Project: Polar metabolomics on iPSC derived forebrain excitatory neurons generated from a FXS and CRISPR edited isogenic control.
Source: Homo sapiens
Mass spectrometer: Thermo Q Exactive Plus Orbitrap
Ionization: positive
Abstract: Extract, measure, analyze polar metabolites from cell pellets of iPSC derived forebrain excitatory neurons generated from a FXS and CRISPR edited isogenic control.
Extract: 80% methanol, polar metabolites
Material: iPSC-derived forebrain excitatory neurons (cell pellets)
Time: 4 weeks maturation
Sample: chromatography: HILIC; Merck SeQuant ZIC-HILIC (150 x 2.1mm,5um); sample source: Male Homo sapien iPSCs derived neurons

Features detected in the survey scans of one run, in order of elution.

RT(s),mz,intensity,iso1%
789,123.092,2.6e4,-
789,126.128,2.2e4,-
789,198.087,2.1e4,-
789,212.164,2.1e4,-
789,107.049,1.9e4,-
789,325.902,1.7e4,-
789,257.148,1.7e4,-
789,112.059,1.5e4,-
790,235.913,5.6e4,-
790,188.129,3.2e4,-
790,232.040,2.6e4,-
790,223.154,1.8e4,-
792,157.108,2.8e4,-
792,292.198,2.8e4,-
792,209.128,2.3e4,-
792,220.040,2.3e4,-
792,116.127,1.9e4,-
792,254.092,1.9e4,-
793,175.112,6.8e4,-
793,238.114,2.3e4,-
793,129.074,2.0e4,-
794,95.061,3.8e5,-
794,176.116,1.8e5,-
794,74.095,8.2e4,-
794,219.083,4.5e4,-
794,179.090,2.7e4,-
794,317.059,2.5e4,-
794,216.066,2.3e4,-
794,108.081,1.7e4,-
796,373.321,2.5e4,-
796,398.264,2.4e4,-
796,153.066,2.4e4,-
796,170.081,2.1e4,-
796,142.026,2.0e4,-
796,188.107,1.9e4,-
797,70.066,3.0e5,-
797,197.101,1.8e5,-
797,158.092,1.4e5,-
797,386.206,8.8e4,-
797,219.109,8.8e4,-
